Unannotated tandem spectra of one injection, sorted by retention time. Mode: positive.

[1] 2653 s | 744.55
63.19:32 97.11:30 122.10:31 146.98:23 150.14:38 166.91:24 167.98:26 184.07:25 208.13:28 247.25:27 263.24:24 265.24:26 304.96:25 333.11:29 373.18:24 375.21:28 386.24:25 404.26:23 432.18:24 508.35:36 539.22:41 543.37:33 554.32:25 593.35:25 603.53:100 604.54:43 605.54:26 673.26:22 673.65:25 679.54:25 693.35:24 742.48:51 742.58:58 742.67:25 744.55:84 744.65:34

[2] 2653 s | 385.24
45.10:7 45.11:3 134.06:10 146.12:10 148.31:6 157.02:6 180.10:7 185.13:8 201.64:3 206.12:8 211.63:10 233.08:8 238.43:7 251.41:7 260.09:8 267.37:8 270.49:3 271.13:6 277.39:5 288.43:9 302.23:5 315.26:5 317.20:6 321.31:8 324.20:7 324.32:7 331.22:7 344.72:5 346.13:7 370.29:5 379.18:7 382.30:8 383.28:16 383.32:7 383.35:7 385.24:100

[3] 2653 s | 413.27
97.27:28 137.30:22 161.53:4 189.02:28 229.02:15 279.55:30 294.59:17 301.14:26 301.21:42 308.29:25 320.32:26 329.28:27 345.25:22 352.48:7 356.19:26 368.24:22 381.81:12 395.31:29 410.31:23 411.17:29 411.23:35 411.29:29 411.34:24 413.09:31 413.21:22 413.27:100 413.33:63 413.43:16 413.49:30 413.64:8

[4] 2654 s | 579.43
122.41:32 131.09:38 142.95:32 164.92:23 184.07:32 184.10:36 195.21:19 218.36:29 222.03:25 280.15:24 285.26:22 301.21:62 302.21:55 308.18:26 313.28:23 327.12:21 381.23:38 386.23:32 441.31:34 512.23:20 519.29:19 540.39:20 548.83:34 575.46:29 576.33:21 576.39:35 576.52:60 576.71:21 576.88:26 577.35:29 577.39:24 577.42:31 577.51:63 577.89:22 579.28:22 579.44:100

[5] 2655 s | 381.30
79.34:18 110.10:17 124.12:46 128.10:33 249.10:68 256.04:36 272.56:18 295.21:38 301.14:47 338.33:30 343.15:44 358.98:28 362.00:6 378.34:66 379.23:28 379.33:20 379.71:14 381.23:16 381.31:100 381.37:36

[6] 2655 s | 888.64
146.99:30 185.08:13 268.27:16 296.19:16 300.19:14 308.18:13 331.28:15 376.26:12 385.28:15 396.33:13 403.26:14 473.30:13 506.36:13 519.24:16 520.27:12 539.23:24 606.26:14 607.24:22 683.62:14 698.51:12 703.56:38 703.60:12 704.56:12 705.58:26 706.58:23 707.61:18 808.14:12 820.44:12 822.55:12 824.66:18 827.58:12 828.57:13 885.54:20 885.71:13 886.64:32 888.64:100

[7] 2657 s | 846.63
101.16:39 146.98:49 147.99:30 184.08:42 186.22:27 226.95:27 227.21:30 269.13:27 301.20:28 307.31:27 317.18:30 371.88:34 580.46:32 641.15:30 641.60:28 643.55:37 645.64:31 653.46:32 662.55:44 663.60:35 683.60:33 691.44:33 715.52:32 725.52:28 785.53:27 786.55:38 788.62:27 791.57:37 808.01:31 809.01:30 843.59:39 843.67:31 844.01:30 844.54:53 844.62:70 846.64:100

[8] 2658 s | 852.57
95.09:21 129.05:25 146.98:62 190.13:23 226.96:27 301.22:21 302.21:28 339.16:26 376.25:18 552.27:18 602.50:25 602.54:23 666.56:25 667.40:19 667.54:18 671.48:19 725.52:22 739.46:18 782.54:29 784.47:18 784.59:38 785.59:34 788.52:23 790.46:19 792.61:19 805.80:21 806.60:25 809.46:18 810.60:25 848.61:27 849.63:39 849.94:19 850.56:40 850.67:55 852.58:100 852.66:23

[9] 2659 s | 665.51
164.15:34 195.11:39 226.95:36 294.94:83 300.15:38 325.20:41 342.66:35 354.24:56 358.04:40 359.26:41 365.20:34 385.22:40 406.24:52 413.31:45 492.35:40 518.49:33 538.95:36 551.35:36 581.07:34 600.56:33 617.09:34 619.32:39 619.49:37 621.08:46 650.58:34 653.88:41 662.46:59 662.59:35 663.40:55 663.46:100 665.40:79 665.49:78 665.52:35 665.57:49 665.64:42 665.88:37

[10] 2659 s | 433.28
65.80:30 97.67:26 107.50:23 146.07:26 171.11:27 186.09:22 188.10:28 188.11:24 216.13:29 226.96:26 227.08:22 231.15:26 253.11:22 299.20:21 333.04:31 336.19:20 341.37:28 349.18:19 361.20:27 362.23:22 362.26:27 362.93:26 363.22:22 372.16:22 375.21:32 375.26:21 377.21:26 395.30:22 404.24:22 417.26:22 418.26:26 431.35:21 433.10:23 433.29:100 433.33:29 433.37:21

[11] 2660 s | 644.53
164.92:45 171.01:40 181.08:52 214.12:58 234.91:42 238.83:65 245.04:61 264.27:98 264.32:47 265.27:44 267.10:42 283.27:48 336.87:47 396.16:42 438.18:48 506.82:46 507.12:62 509.08:45 511.26:44 531.69:43 545.46:48 559.38:43 562.40:39 596.54:41 625.48:44 628.59:40 629.59:42 630.60:39 641.45:57 641.50:65 641.60:47 642.45:100 642.51:95 642.58:42 642.92:50 644.60:56

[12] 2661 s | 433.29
91.90:26 162.09:27 168.84:19 186.13:19 188.09:17 190.10:21 202.33:24 203.11:27 210.99:20 216.14:20 217.14:18 231.15:18 232.15:20 241.15:20 301.20:25 317.16:20 321.14:25 324.03:18 330.17:19 333.20:22 334.18:24 343.04:19 349.18:19 369.20:20 369.35:21 375.22:38 378.23:19 387.20:18 392.24:21 404.21:25 416.24:18 431.37:19 433.19:22 433.22:18 433.28:100 433.38:18

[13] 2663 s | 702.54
93.07:57 121.10:78 135.13:68 156.11:51 171.00:44 223.09:53 226.94:71 230.04:54 266.47:46 279.26:52 295.12:62 314.32:67 341.28:47 353.02:49 364.27:100 387.24:51 395.27:51 430.93:48 462.29:47 463.40:68 491.34:52 516.36:70 519.40:47 520.45:57 526.42:48 532.37:67 563.52:46 589.19:49 633.57:48 639.51:97 699.97:61 700.53:51 702.35:61 702.52:66 702.56:81 702.65:47

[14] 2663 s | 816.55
115.11:18 146.99:20 157.08:21 164.01:23 184.07:100 185.08:26 235.15:22 264.18:19 275.07:20 301.21:20 321.20:25 351.23:21 441.28:19 450.28:19 561.99:23 617.45:21 631.48:19 632.48:18 632.66:20 634.62:19 637.64:23 653.54:25 676.53:22 676.56:18 680.27:25 749.49:27 775.53:19 784.94:22 798.55:19 812.61:53 813.58:25 813.63:27 814.56:26 814.62:40 816.55:62 816.63:37

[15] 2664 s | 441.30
47.83:3 98.51:9 135.01:26 153.05:26 153.25:12 172.06:16 176.05:16 197.82:18 200.38:3 222.80:15 302.22:12 324.25:22 325.09:17 371.16:15 371.99:13 372.17:20 383.62:18 389.26:17 415.26:7 422.09:11 436.92:10 438.23:15 438.29:23 438.36:22 438.79:24 439.22:15 439.28:18 439.34:22 441.02:14 441.12:20 441.30:100 441.37:23

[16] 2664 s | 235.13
56.35:14 58.78:11 94.34:24 102.53:20 120.53:16 123.72:26 173.46:15 179.88:23 189.87:26 193.13:36 207.88:31 212.01:25 235.06:13 235.13:100

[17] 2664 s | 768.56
65.13:19 67.68:20 69.94:21 72.64:21 81.31:21 120.96:33 151.15:18 177.15:18 184.07:35 239.23:19 267.19:28 273.17:30 273.26:21 287.15:21 289.26:18 313.26:19 344.22:18 367.27:21 385.28:19 395.28:71 395.32:18 396.29:28 428.60:23 443.25:19 461.24:18 487.24:20 606.56:20 625.48:31 626.52:24 629.54:36 630.53:18 634.89:32 766.53:100 768.53:27 768.57:32 768.65:26

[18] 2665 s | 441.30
88.03:5 135.48:5 136.11:45 199.07:12 207.10:45 327.05:26 352.28:31 370.17:35 370.20:21 371.15:19 372.67:16 396.17:23 398.74:29 398.98:9 403.29:21 404.32:38 416.16:36 425.13:21 434.33:17 438.24:26 439.07:43 439.13:26 439.22:25 439.28:26 441.31:100

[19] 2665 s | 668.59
115.17:23 138.14:22 158.97:22 184.07:16 198.98:23 226.96:19 229.21:24 284.27:16 285.28:23 311.30:21 327.23:22 367.22:20 429.08:18 463.17:27 463.21:18 490.37:25 493.32:24 494.16:15 553.32:16 555.52:23 612.38:17 636.36:16 643.93:22 650.64:22 664.45:25 664.58:28 665.41:25 665.59:21 666.48:19 666.57:21 668.29:19 668.48:22 668.59:100 668.66:27 668.74:22 668.77:21

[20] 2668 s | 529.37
134.99:19 250.17:14 270.62:9 273.48:14 301.21:26 326.93:18 327.24:23 340.87:11 385.85:13 391.20:16 395.28:9 402.24:13 452.68:11 455.34:11 460.37:15 461.30:16 462.77:13 463.20:16 463.27:11 478.36:13 491.11:14 495.38:16 497.28:10 526.16:13 526.35:21 526.55:15 526.81:21 527.34:15 527.40:9 529.38:100 529.47:19

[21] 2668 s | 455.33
139.12:39 149.04:26 277.82:4 306.84:17 327.23:31 346.20:20 351.25:22 361.11:4 368.95:16 381.26:23 384.86:21 385.19:23 386.23:31 389.19:22 391.24:14 413.26:21 413.30:34 419.53:13 449.50:8 452.35:22 452.42:27 453.31:23 455.22:21 455.26:33 455.29:44 455.33:100

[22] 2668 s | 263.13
138.08:11 215.12:29 242.87:33 246.12:22 248.12:10 249.14:24 261.10:33 261.13:100 263.05:29 263.12:70 263.15:26 263.16:43 263.20:33

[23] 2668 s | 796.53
66.20:22 78.23:25 101.06:24 105.07:19 136.12:24 146.98:20 154.15:17 157.11:16 158.97:18 161.13:18 167.99:37 184.07:28 202.80:19 226.95:16 289.11:21 327.22:23 341.35:17 345.20:19 361.14:17 489.29:19 604.40:15 630.57:17 653.54:24 654.53:22 655.57:26 710.81:17 785.59:16 792.58:17 793.54:59 793.62:16 793.68:19 794.41:16 794.54:38 794.70:21 796.52:100 796.68:29

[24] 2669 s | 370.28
55.63:9 93.07:26 106.72:13 111.02:23 141.08:8 153.07:18 174.67:21 179.04:16 198.13:24 202.91:14 237.15:18 266.28:26 266.32:11 267.29:25 277.21:22 278.28:21 301.21:24 305.17:16 305.28:14 308.24:12 324.27:9 324.31:21 327.22:21 328.24:14 329.31:22 332.11:22 332.25:14 335.03:8 348.97:8 350.33:12 360.51:12 368.27:19 368.35:19 368.43:17 370.28:100 370.32:19

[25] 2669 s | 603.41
109.10:21 146.98:29 157.49:28 197.01:21 204.17:24 226.95:19 233.02:25 301.24:28 327.15:25 327.24:30 328.24:28 338.18:29 339.22:24 373.30:30 447.29:22 466.31:35 477.15:19 487.39:22 493.24:19 493.36:21 499.35:24 541.31:19 569.37:26 574.30:30 575.43:20 585.50:26 599.56:29 599.91:21 600.40:42 600.88:24 601.35:19 601.39:33 601.44:26 603.41:100 603.50:51 603.54:22

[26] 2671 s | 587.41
175.46:16 213.17:18 226.13:20 226.95:21 327.23:20 328.25:28 359.18:23 375.47:20 381.50:24 393.43:27 422.31:19 489.30:33 500.30:23 501.85:23 509.30:19 509.65:21 517.45:21 519.20:21 542.30:21 550.55:24 583.29:17 583.39:32 583.44:18 584.34:51 584.42:21 584.48:20 584.86:21 585.27:23 585.38:28 585.43:24 585.48:37 585.55:22 587.26:20 587.41:100 587.47:46 587.56:18

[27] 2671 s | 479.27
100.73:6 107.29:6 148.97:39 160.97:32 201.00:23 212.32:38 236.20:30 240.47:40 242.03:20 257.02:28 287.35:46 312.08:32 340.16:17 342.19:52 408.30:25 411.31:25 412.21:40 413.36:26 414.24:36 422.10:41 441.30:86 471.86:15 476.31:30 476.37:43 477.35:26 477.40:29 479.26:100 479.39:29

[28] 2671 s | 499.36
58.09:3 82.63:3 96.55:24 173.13:21 199.77:11 218.04:6 226.95:15 277.08:26 299.40:22 301.75:18 324.25:19 327.22:19 362.95:20 395.20:8 396.27:6 401.23:19 408.26:16 418.38:13 435.17:23 451.84:7 452.26:26 464.24:34 466.72:34 481.12:23 495.85:15 496.31:30 496.86:13 497.34:46 497.39:38 497.47:23 499.36:100 499.44:21

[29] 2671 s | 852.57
146.98:36 147.98:46 179.00:33 190.13:34 223.07:38 298.10:31 365.20:33 427.22:28 573.41:43 579.55:31 581.55:35 582.28:42 601.53:34 602.52:29 665.57:29 725.51:33 766.58:34 784.59:64 787.30:30 788.48:56 788.73:35 791.55:29 807.99:30 808.04:39 848.54:29 848.66:30 849.05:30 849.49:30 849.62:44 849.67:79 850.05:33 850.62:49 850.69:100 850.81:29 852.56:62 852.60:63

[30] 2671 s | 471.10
52.42:5 151.11:33 155.02:41 172.12:34 173.11:21 174.64:13 184.17:11 240.33:28 253.31:13 257.21:19 288.02:22 301.58:34 357.15:36 370.16:20 377.64:22 395.20:46 401.18:27 405.34:32 407.30:10 422.45:38 427.86:5 428.45:10 429.29:33 453.31:36 467.82:50 468.10:32 468.22:23 469.29:34 469.34:70 469.39:24 471.11:78 471.33:100 471.37:38

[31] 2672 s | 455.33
133.10:26 154.66:9 183.47:22 246.17:7 253.32:3 280.62:22 298.31:17 302.14:31 306.19:17 330.47:8 345.33:21 359.27:23 365.81:16 386.18:13 389.91:8 395.28:6 405.94:19 411.11:15 413.26:14 418.35:14 451.96:13 453.25:14 453.31:22 453.36:26 455.21:14 455.24:12 455.33:100 455.41:11

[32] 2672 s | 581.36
65.34:19 95.36:15 159.03:18 216.80:19 239.11:22 248.89:21 300.16:17 301.21:16 312.30:15 327.24:26 328.23:31 349.29:17 409.18:19 410.31:15 411.31:12 419.26:15 436.26:15 498.26:23 500.38:19 511.49:15 521.34:27 522.34:13 526.44:14 529.17:15 534.27:17 542.35:15 543.14:16 548.35:19 579.24:18 579.32:17 579.41:20 581.36:100 581.43:11 581.44:19 581.46:15 581.55:19

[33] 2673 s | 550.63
134.10:28 142.94:28 209.04:35 226.05:33 247.16:47 290.02:33 294.19:34 298.34:31 307.15:44 403.87:31 433.28:21 443.60:19 444.43:26 480.88:44 483.19:34 485.18:23 512.41:23 536.34:46 547.31:32 547.37:25 547.42:26 547.53:32 547.82:35 548.29:33 548.43:25 548.51:40 549.02:23 550.29:21 550.33:32 550.41:76 550.62:100

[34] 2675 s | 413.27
63.93:37 122.59:18 138.64:22 171.00:20 173.08:22 180.13:29 285.00:12 286.06:20 287.73:32 323.16:27 323.22:16 327.21:29 342.14:21 371.15:8 377.32:24 380.69:11 401.95:20 409.97:18 411.19:40 411.31:100 411.35:32 413.20:34 413.27:61 413.32:47

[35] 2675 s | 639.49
118.09:20 146.99:24 227.20:17 229.21:24 243.12:17 283.26:19 311.28:14 311.31:22 341.31:16 353.28:15 439.14:15 464.20:26 486.32:16 488.04:19 497.30:20 569.57:16 575.13:23 595.49:20 601.54:17 612.49:17 619.17:23 625.40:15 635.58:24 635.65:15 636.57:29 636.88:17 637.27:26 637.33:17 637.45:22 637.65:14 637.91:20 639.39:33 639.50:100 639.61:16

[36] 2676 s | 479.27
49.00:14 56.32:3 133.10:37 286.20:3 322.38:20 330.33:22 359.24:17 418.13:16 435.33:6 437.10:21 441.30:14 441.34:17 442.93:21 452.17:14 455.09:16 460.39:23 463.35:12 475.33:20 476.07:7 476.23:16 476.41:17 477.22:34 477.27:21 477.32:16 477.46:15 479.00:9 479.28:100 479.32:31 479.41:21

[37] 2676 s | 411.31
58.61:3 85.49:9 186.04:3 201.62:11 223.75:12 235.33:17 236.15:18 254.70:14 261.13:15 271.80:24 294.17:18 295.23:20 316.06:10 320.81:6 321.03:23 343.25:16 353.30:24 355.54:3 367.94:14 369.70:26 371.15:18 394.29:17 406.50:11 408.34:17 409.18:23 409.38:19 410.98:12 411.14:18 411.23:16 411.31:100 411.59:6

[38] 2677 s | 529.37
85.07:22 226.28:18 317.67:17 321.93:19 327.21:18 327.30:24 328.23:17 338.39:15 338.96:24 352.74:13 369.31:11 382.32:12 395.22:16 432.24:14 437.17:14 463.21:20 464.20:12 474.35:18 483.35:18 485.39:11 521.99:12 522.74:15 525.85:22 526.33:22 526.37:14 526.54:19 527.26:21 527.30:18 527.33:21 527.38:36 527.45:17 527.51:16 529.29:17 529.38:100

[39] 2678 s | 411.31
97.59:12 121.04:9 145.51:10 173.07:8 181.14:2 201.16:11 204.09:11 223.72:14 233.17:11 266.08:9 280.18:11 293.03:19 298.22:18 301.15:12 357.22:16 361.23:10 363.00:16 365.52:14 368.38:7 371.17:11 371.55:4 372.18:10 378.22:14 383.63:10 389.76:22 408.31:9 409.32:13 411.18:13 411.31:100

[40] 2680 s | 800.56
47.97:29 162.95:22 165.01:23 178.03:28 184.08:48 184.10:26 250.17:24 308.31:22 327.23:30 386.33:24 416.33:21 475.19:22 478.31:22 516.31:24 541.35:26 544.30:30 587.38:26 595.57:23 615.54:23 617.59:22 621.46:30 640.64:30 742.50:24 754.46:24 785.84:25 792.54:24 796.55:39 796.62:56 797.53:49 797.65:49 798.55:67 798.63:34 800.55:100 800.62:26 800.63:25 800.69:33

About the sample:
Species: Mus musculus
Instrument: maXis
Run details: material: intestine
Data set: Autism MIA mouse model 20140808
MassIVE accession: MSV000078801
